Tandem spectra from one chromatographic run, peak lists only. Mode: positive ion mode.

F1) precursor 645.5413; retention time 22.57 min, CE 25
#Ion m/z|I(rel)
122.0090|4
136.1774|3
214.9304|3
370.3025|4
403.3295|3
420.0107|4
584.7737|4
639.7449|4
645.5410|100

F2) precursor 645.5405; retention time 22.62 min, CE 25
#Ion m/z|I(rel)
207.2376|4
561.2155|4
590.9000|4
598.5903|4
645.5396|100

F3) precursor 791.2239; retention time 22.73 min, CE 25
#Ion m/z|I(rel)
121.0277|100
213.0533|28
255.2623|10
522.1505|10
676.7086|11
697.1795|14
727.1140|10
789.2120|19
789.6249|17
791.2231|89

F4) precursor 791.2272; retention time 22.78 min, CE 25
#Ion m/z|I(rel)
121.0278|100
144.9400|8
213.0534|30
262.8245|10
488.9894|8
506.4507|10
650.4709|8
697.1839|19
789.1987|20
791.2255|82

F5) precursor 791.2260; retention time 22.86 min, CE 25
#Ion m/z|I(rel)
114.0070|10
121.0277|100
213.0538|30
333.9836|8
424.8743|9
697.1766|10
698.1776|8
736.3210|8
789.2035|16
791.2204|60

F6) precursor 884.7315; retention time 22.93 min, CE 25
#Ion m/z|I(rel)
121.0280|100
139.0799|23
192.9403|23
213.0534|82
265.9698|25
310.3043|26
343.8080|22
360.7274|27
549.9294|27
697.1916|30

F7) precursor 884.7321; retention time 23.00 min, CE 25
#Ion m/z|I(rel)
121.0279|85
121.9831|23
162.0340|23
213.0533|100
275.0525|24
540.2386|25
625.5998|26
629.6451|26
697.1816|50
876.8959|23

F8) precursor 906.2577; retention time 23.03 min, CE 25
#Ion m/z|I(rel)
239.0941|56
299.0604|38
355.0681|84
359.0267|52
415.1260|49
419.0849|26
429.0872|100
430.0860|27
489.1465|32
904.6941|38

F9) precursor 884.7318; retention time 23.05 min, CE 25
#Ion m/z|I(rel)
113.8538|20
121.0276|100
135.8275|22
174.0529|21
213.0532|98
395.8584|23
568.5815|21
697.1841|42
793.5798|24
798.9703|20

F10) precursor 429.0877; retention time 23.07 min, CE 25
#Ion m/z|I(rel)
155.0106|8
167.0558|14
169.1524|9
359.0278|66
360.0279|18
366.1916|8
401.0760|13
419.0849|51
420.0864|17
429.0876|100

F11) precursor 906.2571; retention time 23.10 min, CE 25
#Ion m/z|I(rel)
209.1019|16
239.0935|40
299.0604|30
355.0679|51
359.0265|19
415.1272|25
419.0845|23
429.0869|57
489.1486|17
904.6946|100

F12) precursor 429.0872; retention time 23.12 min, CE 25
#Ion m/z|I(rel)
109.0062|12
115.8858|12
126.0042|12
209.1010|32
227.1141|15
269.9469|17
359.0271|100
360.0280|22
419.0805|22
429.0869|85

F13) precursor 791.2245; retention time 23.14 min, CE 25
#Ion m/z|I(rel)
121.0276|100
208.9156|10
213.0536|33
287.8645|9
340.7343|9
393.7139|9
697.1800|16
789.2050|27
789.6174|19
791.2235|76

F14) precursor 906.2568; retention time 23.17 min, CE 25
#Ion m/z|I(rel)
143.8801|8
239.0941|15
299.0598|15
355.0702|22
359.0290|12
415.1278|26
429.0864|34
489.1420|9
666.6991|9
904.6992|100

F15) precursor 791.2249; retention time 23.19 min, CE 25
#Ion m/z|I(rel)
121.0277|100
127.1136|8
173.1725|8
213.0538|29
505.4969|8
697.1824|13
712.9128|8
765.9186|8
789.2078|25
791.2248|73

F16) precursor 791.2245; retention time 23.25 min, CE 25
#Ion m/z|I(rel)
121.0277|100
162.8143|8
164.8555|7
213.0535|31
287.3458|8
417.1862|7
697.1779|14
744.9462|7
789.2064|17
791.2252|73

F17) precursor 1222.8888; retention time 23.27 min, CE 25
#Ion m/z|I(rel)
103.0585|45
119.0208|54
172.1103|53
211.9788|48
337.2743|100
399.3205|50
601.5177|74
949.1490|50
1014.5438|51
1129.8895|66

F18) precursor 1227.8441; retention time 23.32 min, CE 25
#Ion m/z|I(rel)
141.9771|6
258.0798|6
297.1096|6
384.7402|7
511.4605|7
635.3209|7
647.4634|12
672.0741|6
1129.8927|11
1227.8429|100

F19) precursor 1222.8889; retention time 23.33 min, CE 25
#Ion m/z|I(rel)
177.1247|38
230.9391|34
248.7649|33
297.9158|39
337.2727|83
339.2856|100
399.8182|43
601.5137|59
647.4786|88
1106.6351|51

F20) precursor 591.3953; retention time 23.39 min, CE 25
#Ion m/z|I(rel)
133.0829|2
221.9801|2
229.1536|2
359.8030|2
385.2272|3
457.8644|2
591.3945|100

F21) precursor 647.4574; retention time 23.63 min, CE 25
#Ion m/z|I(rel)
147.1163|1
291.1147|1
347.1762|3
348.1806|1
385.2281|1
441.2907|5
442.2934|1
591.3951|2
592.3983|1
647.4575|100

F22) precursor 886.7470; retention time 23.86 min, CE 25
#Ion m/z|I(rel)
152.1717|71
159.0169|79
163.1110|74
166.1172|72
170.0510|64
388.1626|100
413.1306|86
623.7509|76
627.3085|88
647.4519|98

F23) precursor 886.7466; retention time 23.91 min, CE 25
#Ion m/z|I(rel)
128.9238|92
168.0634|95
384.9431|94
392.1589|100
394.1304|96
426.8672|98
667.1844|90
726.8845|87
758.4731|87
884.5488|92

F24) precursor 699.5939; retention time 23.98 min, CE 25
#Ion m/z|I(rel)
105.0000|37
111.1163|12
121.0280|23
123.0106|12
147.0469|64
165.0575|39
357.2829|18
429.3028|51
647.4746|11
699.5923|100

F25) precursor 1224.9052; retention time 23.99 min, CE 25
#Ion m/z|I(rel)
198.1140|46
263.8069|52
305.3633|47
329.3370|56
337.2708|100
339.2901|82
341.2988|54
416.3781|50
452.2205|45
479.2715|48

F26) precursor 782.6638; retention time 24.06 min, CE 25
#Ion m/z|I(rel)
154.1584|51
156.0214|62
264.8247|58
268.3118|52
326.7698|51
451.5004|52
453.1424|52
481.4357|54
564.1202|56
782.6588|100

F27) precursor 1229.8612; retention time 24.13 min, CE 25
#Ion m/z|I(rel)
143.0450|5
179.2004|5
300.8663|4
612.7327|6
790.1448|6
953.5862|5
1036.8219|5
1129.8940|8
1229.8572|100

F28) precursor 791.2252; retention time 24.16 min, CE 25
#Ion m/z|I(rel)
103.0238|8
121.0277|100
213.0540|33
344.0927|8
364.8137|8
558.8705|8
583.9424|7
697.1830|16
789.2158|10
791.2242|69

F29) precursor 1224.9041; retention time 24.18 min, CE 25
#Ion m/z|I(rel)
258.7636|53
355.3512|54
394.0461|51
438.5154|53
449.2226|49
561.2156|55
596.0281|51
746.1214|53
856.2452|55
1129.9495|100

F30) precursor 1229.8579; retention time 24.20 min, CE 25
#Ion m/z|I(rel)
102.0743|7
107.0732|8
246.1638|10
306.9594|8
438.9458|8
618.8336|7
774.5980|7
873.1093|8
1076.3605|8
1229.8608|100

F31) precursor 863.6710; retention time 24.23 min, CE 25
#Ion m/z|I(rel)
100.1036|4
142.1736|4
192.8896|4
223.7725|5
248.1344|5
285.7298|4
321.3642|4
845.6160|5
863.6691|100

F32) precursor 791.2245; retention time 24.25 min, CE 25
#Ion m/z|I(rel)
111.9083|6
121.0277|100
185.8235|6
213.0541|36
416.7293|7
697.1827|16
769.1659|7
771.2358|7
789.2055|19
791.2237|62

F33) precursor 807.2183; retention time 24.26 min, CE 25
#Ion m/z|I(rel)
100.8585|12
213.0538|92
272.2432|12
293.2362|12
329.7006|11
435.8594|12
559.6486|12
573.2461|13
616.7167|11
789.2076|100

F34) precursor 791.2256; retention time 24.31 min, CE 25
#Ion m/z|I(rel)
121.0277|100
122.0303|9
148.8312|7
204.9581|7
213.0535|25
222.1367|7
314.8766|7
374.1566|7
697.1777|15
791.2231|65

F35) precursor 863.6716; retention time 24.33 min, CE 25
#Ion m/z|I(rel)
182.7994|8
268.0522|8
339.1617|7
372.2671|7
429.3430|8
507.2525|8
508.7240|8
607.4294|8
854.8205|9
863.6690|100

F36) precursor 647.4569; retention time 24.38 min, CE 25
#Ion m/z|I(rel)
114.9358|2
132.9433|2
153.9602|2
184.9367|2
221.1343|2
277.9839|2
495.4814|2
520.4578|3
555.4086|2
647.4561|100

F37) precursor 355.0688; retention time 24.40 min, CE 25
#Ion m/z|I(rel)
133.1040|10
210.0814|5
210.7897|6
228.7863|6
285.0093|25
286.0129|8
303.0244|8
340.9728|6
345.0643|17
355.0692|100

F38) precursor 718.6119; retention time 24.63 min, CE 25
#Ion m/z|I(rel)
174.8793|7
309.8839|8
443.7031|7
455.7799|8
493.7569|8
534.0524|8
699.1873|21
718.6075|100

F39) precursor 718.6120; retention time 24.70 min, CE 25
#Ion m/z|I(rel)
185.8597|11
422.8150|11
428.9555|12
431.6505|12
513.7041|14
543.7180|13
575.4614|12
632.8146|12
699.1970|23
718.6098|100

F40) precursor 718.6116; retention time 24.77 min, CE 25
#Ion m/z|I(rel)
261.9142|17
265.9190|15
288.9489|15
383.7942|18
567.0654|17
699.1783|23
718.6094|100

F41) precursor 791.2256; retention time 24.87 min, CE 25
#Ion m/z|I(rel)
121.0276|100
140.9920|6
200.2340|6
213.0540|34
377.7254|5
393.3522|6
419.9671|5
697.1865|9
789.2048|16
791.2234|66

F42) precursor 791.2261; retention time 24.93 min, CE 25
#Ion m/z|I(rel)
121.0277|100
213.0546|30
336.8008|7
356.9994|7
357.0506|7
399.0720|7
636.5540|7
697.1871|11
789.2075|14
791.2239|71

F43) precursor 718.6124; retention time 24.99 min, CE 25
#Ion m/z|I(rel)
104.8697|84
269.7750|75
375.8925|79
449.5357|82
452.8709|67
625.3171|68
660.3587|78
693.7761|76
699.1808|100

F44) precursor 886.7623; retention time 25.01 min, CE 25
#Ion m/z|I(rel)
109.1005|100
123.1165|79
149.1318|84
187.1282|58
341.0980|51
355.3004|49
450.1527|52
809.7102|70
869.5092|49
885.2505|96

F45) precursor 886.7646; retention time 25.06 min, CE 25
#Ion m/z|I(rel)
123.1169|64
135.1155|82
137.1318|73
149.1315|86
177.1631|54
213.0531|76
214.0747|49
429.0471|49
496.5213|50
885.2457|100

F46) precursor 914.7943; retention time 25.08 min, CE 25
#Ion m/z|I(rel)
141.0374|78
143.0235|75
165.0081|87
356.3444|100
445.3347|97
699.0617|98
699.9893|88
707.8061|92
724.9119|93
739.3901|89

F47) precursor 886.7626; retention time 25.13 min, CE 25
#Ion m/z|I(rel)
171.0886|75
188.2089|62
213.0541|100
232.1602|62
265.7463|75
446.2706|57
550.3746|67
659.3268|76
739.5696|66
885.2606|85

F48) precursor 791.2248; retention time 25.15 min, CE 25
#Ion m/z|I(rel)
121.0276|100
213.0535|33
243.0299|6
262.8483|6
423.0172|6
433.7589|6
697.1809|16
740.7267|6
789.2025|17
791.2211|70

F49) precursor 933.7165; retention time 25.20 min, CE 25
#Ion m/z|I(rel)
290.8084|4
291.2307|100
327.3245|5
347.2567|17
444.7930|6
625.4789|37
626.4865|6
655.4856|11
734.4619|4
933.7115|24

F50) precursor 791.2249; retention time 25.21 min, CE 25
#Ion m/z|I(rel)
121.0276|100
213.0542|27
252.9694|6
311.7058|6
349.2054|6
445.1078|7
697.1919|10
737.2130|7
789.2005|23
791.2235|78

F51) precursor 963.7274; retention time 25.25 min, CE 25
#Ion m/z|I(rel)
291.2310|100
347.2567|16
655.4903|35
963.7250|18

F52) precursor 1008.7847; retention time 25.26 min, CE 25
#Ion m/z|I(rel)
291.2308|100
347.2572|16
655.4901|50
963.7251|53

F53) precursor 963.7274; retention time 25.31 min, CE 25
#Ion m/z|I(rel)
291.2310|100
347.2570|16
655.4902|40
963.7250|26

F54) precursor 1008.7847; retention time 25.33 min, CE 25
#Ion m/z|I(rel)
291.2306|100
347.2568|17
655.4895|48
963.7242|56

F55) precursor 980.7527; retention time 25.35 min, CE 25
#Ion m/z|I(rel)
291.2307|100
329.8898|9
347.2578|17
414.9449|10
478.1758|8
655.4866|41
665.6757|8
775.9290|8
963.7239|37
971.8350|9

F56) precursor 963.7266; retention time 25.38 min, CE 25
#Ion m/z|I(rel)
291.2308|100
347.2566|17
655.4896|35
963.7243|18

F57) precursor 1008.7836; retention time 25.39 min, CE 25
#Ion m/z|I(rel)
291.2305|100
347.2566|15
655.4893|51
963.7250|60

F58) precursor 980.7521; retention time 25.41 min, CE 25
#Ion m/z|I(rel)
202.8377|10
256.7430|9
291.2300|100
292.2325|14
347.2496|15
483.3234|9
484.0368|10
655.4891|43
681.1938|10
963.7284|41

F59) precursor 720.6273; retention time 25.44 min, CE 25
#Ion m/z|I(rel)
169.1682|11
250.2501|11
270.7056|10
332.8812|10
448.3478|10
512.0807|10
624.0663|10
669.1791|11
700.7438|10
720.6232|100

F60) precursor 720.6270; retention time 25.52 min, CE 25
#Ion m/z|I(rel)
119.9075|21
147.9683|20
168.1022|20
309.1214|19
312.7653|21
323.1126|19
408.0191|24
443.8658|20
649.2424|24
720.6213|100

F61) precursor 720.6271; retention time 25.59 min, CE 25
#Ion m/z|I(rel)
171.9969|30
207.0229|27
215.1496|29
258.9771|28
582.6692|29
720.6243|100

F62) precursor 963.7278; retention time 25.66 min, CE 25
#Ion m/z|I(rel)
291.2308|100
292.2335|7
347.2568|16
365.2665|3
655.4892|33
656.4973|5
963.7234|17

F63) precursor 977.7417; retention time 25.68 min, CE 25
#Ion m/z|I(rel)
291.2307|100
292.2337|13
305.2462|72
306.2508|8
347.2591|11
361.2723|10
655.4882|14
669.5043|26
670.5087|4
977.7388|46

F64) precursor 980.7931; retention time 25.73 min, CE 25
#Ion m/z|I(rel)
291.2307|100
292.2343|15
305.2466|18
306.2484|11
347.2568|18
627.4951|38
655.4872|16
670.5144|5
935.7300|48
978.7449|18

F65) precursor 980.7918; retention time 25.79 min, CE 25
#Ion m/z|I(rel)
291.2306|100
292.2338|12
305.2475|9
306.2500|7
347.2575|18
627.4953|47
655.4896|18
670.4985|7
935.7285|43
978.7612|12

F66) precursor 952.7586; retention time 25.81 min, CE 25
#Ion m/z|I(rel)
281.3228|14
291.2299|100
330.8143|15
376.9578|14
433.2755|14
530.3777|15
627.4955|49
635.9562|14
771.8484|14
935.7327|34

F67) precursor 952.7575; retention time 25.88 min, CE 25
#Ion m/z|I(rel)
127.9254|23
170.0029|25
209.2082|23
291.2304|100
305.2484|39
418.0239|24
627.5048|41
695.7368|25
935.7134|29
950.7436|44

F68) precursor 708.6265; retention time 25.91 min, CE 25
#Ion m/z|I(rel)
186.0990|63
226.7996|72
347.0376|58
663.4462|100
664.4319|59
703.7590|67

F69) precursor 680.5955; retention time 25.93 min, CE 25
#Ion m/z|I(rel)
102.9903|57
153.0903|100
158.9328|52
196.1116|58
205.1926|65
223.1407|72
443.3537|75
449.7261|51
570.2324|59
663.5789|81

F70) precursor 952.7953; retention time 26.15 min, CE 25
#Ion m/z|I(rel)
197.0795|19
289.6918|9
291.2310|76
347.2564|20
413.0150|9
599.5015|57
614.5472|10
627.4973|87
907.7370|100
950.7389|14

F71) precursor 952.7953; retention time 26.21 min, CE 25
#Ion m/z|I(rel)
154.9649|20
197.0812|25
291.2308|100
449.6890|18
547.9684|21
599.5016|53
627.4962|74
629.5237|20
793.7565|18
907.7353|90

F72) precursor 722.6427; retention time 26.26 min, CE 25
#Ion m/z|I(rel)
115.8934|3
135.1164|4
158.1519|3
191.1794|4
205.1942|4
260.1118|3
380.0473|3
398.0653|3
722.6372|100

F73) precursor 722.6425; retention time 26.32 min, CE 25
#Ion m/z|I(rel)
123.1158|3
137.1323|3
167.1777|2
191.1076|2
205.1939|3
219.1373|3
245.9242|3
419.3675|3
663.8840|2
722.6378|100

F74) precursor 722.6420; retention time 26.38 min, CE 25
#Ion m/z|I(rel)
153.0911|5
173.0241|3
191.1003|3
206.9292|3
266.8421|4
279.2753|4
387.0601|3
419.5159|4
635.5316|3
722.6378|100

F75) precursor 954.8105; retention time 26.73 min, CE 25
#Ion m/z|I(rel)
291.2308|98
329.2460|9
347.2578|27
415.9617|11
546.6132|9
568.6910|12
601.5166|70
627.4982|55
629.5082|57
909.7523|100

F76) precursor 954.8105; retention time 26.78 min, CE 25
#Ion m/z|I(rel)
175.8184|13
291.2304|97
321.1544|16
332.1697|13
601.5176|68
627.4962|42
629.5101|52
796.1724|15
857.0674|14
909.7529|100

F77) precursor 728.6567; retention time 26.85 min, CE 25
#Ion m/z|I(rel)
113.9422|84
122.9338|74
148.0393|84
323.7556|78
374.0820|92
441.3160|100
577.3850|90
664.4832|82

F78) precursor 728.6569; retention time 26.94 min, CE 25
#Ion m/z|I(rel)
110.9986|78
144.0933|82
202.0651|100
322.6906|98
358.0493|76
358.8955|93
423.9254|84
495.1476|85
506.2031|88
521.2011|88

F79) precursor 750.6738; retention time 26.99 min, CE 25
#Ion m/z|I(rel)
113.9108|6
120.0743|7
161.1805|6
187.1116|8
339.9529|8
432.3354|7
573.7109|8
598.9352|6
694.0731|6
750.6741|100

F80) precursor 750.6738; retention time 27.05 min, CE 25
#Ion m/z|I(rel)
116.9411|7
153.0889|7
182.9193|7
329.2151|9
378.0141|7
410.3936|8
570.1680|7
725.4356|9
750.6738|100

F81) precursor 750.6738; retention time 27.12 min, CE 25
#Ion m/z|I(rel)
121.0686|11
145.1206|11
145.1375|11
361.3730|11
366.0477|11
374.9730|10
709.9518|11
750.6729|100

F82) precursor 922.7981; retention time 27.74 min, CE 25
#Ion m/z|I(rel)
144.1316|78
230.8642|83
234.2529|79
338.8380|77
466.5163|89
535.6575|80
646.3710|93
707.8940|100
773.4321|90
906.8887|88

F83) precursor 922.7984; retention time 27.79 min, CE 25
#Ion m/z|I(rel)
110.9740|69
112.9033|72
225.8108|67
238.7252|66
438.4386|76
445.2269|71
523.4641|67
732.9167|76
863.2734|100
913.7966|80

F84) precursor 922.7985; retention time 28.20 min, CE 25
#Ion m/z|I(rel)
109.1007|58
123.1161|67
149.1313|47
151.0739|50
153.0896|46
163.1474|44
205.1215|39
305.2111|100
345.2390|66
691.4976|44

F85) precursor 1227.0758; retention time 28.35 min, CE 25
#Ion m/z|I(rel)
109.1007|81
149.1307|54
293.3666|59
457.5373|58
526.4475|70
593.6463|55
845.3195|65
868.5472|55
1073.6082|58
1129.8798|100

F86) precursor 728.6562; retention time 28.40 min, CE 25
#Ion m/z|I(rel)
122.8775|84
174.1751|100
207.9970|81
268.1868|85
377.8134|87
450.0957|93
458.9560|92
560.0128|100
574.5404|89
678.1057|92

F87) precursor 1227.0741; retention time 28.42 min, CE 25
#Ion m/z|I(rel)
109.1004|78
218.0442|56
306.8024|53
443.8889|57
605.8802|58
630.2684|59
814.2117|58
957.5283|59
1106.6348|78
1129.9237|100

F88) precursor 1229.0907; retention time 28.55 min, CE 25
#Ion m/z|I(rel)
109.0997|49
121.1008|52
123.1153|53
135.1173|61
149.1316|71
469.1530|48
971.7725|56
1106.6691|75
1118.0387|50
1129.9117|100

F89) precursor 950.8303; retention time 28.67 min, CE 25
#Ion m/z|I(rel)
109.1007|65
121.1013|60
137.1329|49
138.9321|48
149.1302|53
153.0904|100
350.0881|44
355.6634|45
373.2714|54
821.6215|43

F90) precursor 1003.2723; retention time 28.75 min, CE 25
#Ion m/z|I(rel)
105.1143|4
121.0275|21
292.3608|4
311.2903|4
331.0969|4
409.1047|40
469.1606|7
985.2607|100
986.2450|4
1001.2939|5

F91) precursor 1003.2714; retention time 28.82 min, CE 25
#Ion m/z|I(rel)
121.0277|27
191.2265|4
232.7839|4
262.0686|4
294.8257|4
370.8442|4
409.1050|35
469.1613|18
711.6909|4
985.2600|100

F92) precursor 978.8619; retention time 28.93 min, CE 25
#Ion m/z|I(rel)
109.1008|66
110.9561|45
128.0294|41
135.1155|48
149.1327|100
153.0898|77
214.0667|38
393.1235|44
401.3013|43
415.3110|41

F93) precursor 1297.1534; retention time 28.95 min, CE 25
#Ion m/z|I(rel)
107.0846|93
109.1006|100
123.1152|65
135.1156|73
145.1017|67
149.1315|94
601.2645|65
1106.6742|70
1129.8790|68
1146.5681|62

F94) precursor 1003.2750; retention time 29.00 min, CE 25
#Ion m/z|I(rel)
107.0138|4
121.0277|34
196.8504|4
209.0882|4
409.1056|41
469.1604|19
476.1827|4
894.0471|4
985.2587|100
1001.2532|5

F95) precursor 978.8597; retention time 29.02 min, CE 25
#Ion m/z|I(rel)
172.1231|100
198.1558|78
287.3567|88
296.7892|98
600.2761|88
791.2218|86
887.5690|91

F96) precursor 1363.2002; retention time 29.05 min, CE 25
#Ion m/z|I(rel)
107.0846|92
109.1003|100
119.0845|77
121.0997|92
135.1162|97
147.1161|66
149.1326|63
161.1301|74
615.6456|58
1129.8893|74

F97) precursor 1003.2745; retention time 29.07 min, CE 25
#Ion m/z|I(rel)
121.0278|32
202.8371|3
226.0201|3
387.1778|3
409.1051|30
469.1608|25
537.4456|4
776.6388|4
872.9782|4
985.2591|100

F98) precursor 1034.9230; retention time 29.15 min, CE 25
#Ion m/z|I(rel)
109.1003|64
121.1002|64
123.1161|56
135.1158|72
149.1315|100
151.0744|69
191.1062|64
205.1233|50
415.3203|74
455.3455|73

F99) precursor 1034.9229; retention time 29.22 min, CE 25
#Ion m/z|I(rel)
109.1000|67
123.1162|77
143.1639|52
149.1320|100
219.1394|65
409.7523|53
455.3466|77
535.7646|49
599.1135|49
983.6483|46

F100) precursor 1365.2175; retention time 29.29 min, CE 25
#Ion m/z|I(rel)
109.1009|100
147.1709|47
149.1311|68
177.9898|47
211.1552|56
1022.1335|53
1106.6709|67
1129.9130|70
1325.2230|47
1337.3339|53

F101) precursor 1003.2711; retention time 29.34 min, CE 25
#Ion m/z|I(rel)
121.0277|28
235.1019|4
289.0845|4
409.1053|35
469.1608|13
594.4755|4
749.1890|4
851.3475|4
985.2590|100
1001.2468|4

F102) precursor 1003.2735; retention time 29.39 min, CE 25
#Ion m/z|I(rel)
121.0277|28
187.8120|4
380.1501|5
409.1051|34
427.1163|5
469.1631|21
553.5713|4
752.4866|4
975.8222|4
985.2593|100

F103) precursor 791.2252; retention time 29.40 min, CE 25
#Ion m/z|I(rel)
121.0278|100
147.9441|5
213.0539|44
214.0595|6
303.1436|5
487.2779|5
588.0060|5
697.1818|12
789.2048|26
791.2241|95

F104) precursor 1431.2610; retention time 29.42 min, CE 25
#Ion m/z|I(rel)
149.1323|50
191.2310|49
361.6713|53
387.2981|57
587.5398|47
588.2786|50
729.5355|51
833.7779|52
1129.9388|100
1378.5577|51

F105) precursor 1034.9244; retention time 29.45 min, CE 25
#Ion m/z|I(rel)
109.0999|72
149.1314|62
153.0909|55
219.1374|55
265.2506|71
324.2743|45
457.3638|100
504.4658|50
562.1422|48
617.3070|44

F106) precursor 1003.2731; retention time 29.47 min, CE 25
#Ion m/z|I(rel)
121.0278|30
297.7697|5
409.1053|36
469.1618|20
496.8729|4
830.8986|4
912.7173|4
944.6651|4
985.2599|100
986.2706|6

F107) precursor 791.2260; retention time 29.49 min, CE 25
#Ion m/z|I(rel)
121.0277|100
173.8539|5
213.0536|39
427.9127|5
507.3521|6
697.1800|12
732.5147|5
760.9811|6
789.2111|17
791.2244|77

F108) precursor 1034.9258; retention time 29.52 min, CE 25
#Ion m/z|I(rel)
109.1000|66
149.1326|100
153.0908|82
258.0439|47
337.1242|46
457.3627|59
515.5746|53
591.0084|64
794.0772|46
912.9211|52

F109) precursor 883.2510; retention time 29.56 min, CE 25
#Ion m/z|I(rel)
121.0277|100
213.0538|94
214.0576|11
222.2355|7
267.7219|7
697.1832|29
698.1887|14
789.2022|11
829.1827|8
883.2508|92

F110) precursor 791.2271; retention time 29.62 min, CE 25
#Ion m/z|I(rel)
121.0277|100
213.0535|37
246.1528|5
368.1161|5
571.1256|5
697.1802|12
763.5505|4
773.2047|6
789.2093|18
791.2239|76

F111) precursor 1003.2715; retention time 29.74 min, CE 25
#Ion m/z|I(rel)
121.0279|27
260.2820|3
308.7601|4
346.4070|4
409.1052|34
412.6877|3
469.1595|9
855.3871|4
985.2606|100
986.2686|4

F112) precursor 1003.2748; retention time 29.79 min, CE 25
#Ion m/z|I(rel)
121.0278|28
141.0659|4
371.1247|4
409.1052|44
469.1601|9
637.6223|4
909.1941|4
981.5056|4
985.2592|100
986.2466|5

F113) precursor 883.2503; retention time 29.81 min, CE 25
#Ion m/z|I(rel)
121.0275|98
203.8691|8
213.0534|89
332.3652|8
390.0612|9
697.1804|33
698.1835|15
789.2055|11
798.0301|8
883.2489|100

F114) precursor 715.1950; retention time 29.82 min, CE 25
#Ion m/z|I(rel)
121.0278|100
152.8781|6
188.9393|7
263.8324|6
406.8713|6
528.9633|6
582.0098|7
697.1822|87
698.1847|14
713.2151|10

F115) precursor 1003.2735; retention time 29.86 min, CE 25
#Ion m/z|I(rel)
112.0528|4
121.0276|33
189.2329|4
409.1053|36
469.1620|20
541.5846|4
842.2739|4
948.1387|4
985.2589|100

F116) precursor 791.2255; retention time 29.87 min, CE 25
#Ion m/z|I(rel)
121.0277|100
190.0840|4
213.0538|34
335.8693|4
460.9695|6
677.7131|5
697.1856|14
773.2131|5
789.2059|18
791.2230|67

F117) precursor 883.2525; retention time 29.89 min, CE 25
#Ion m/z|I(rel)
121.0276|100
138.0103|8
213.0537|92
442.2524|9
519.5374|8
697.1879|23
698.1847|12
821.1513|8
862.5673|8
883.2485|90

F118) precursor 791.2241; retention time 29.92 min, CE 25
#Ion m/z|I(rel)
121.0277|100
197.0607|5
202.0604|4
213.0537|34
409.8018|5
531.6472|5
671.2113|5
697.1760|11
789.2048|16
791.2228|69

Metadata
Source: Hevea confusa
Mass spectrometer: Thermo LTQ XL
Run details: method: positive mode, reversed phase C18; material: latex; sample source: Latex; chromatography: Reversed phase; CERI L-column3 C18 Metal-Free column (100 x 2mm, 2µm)
Project: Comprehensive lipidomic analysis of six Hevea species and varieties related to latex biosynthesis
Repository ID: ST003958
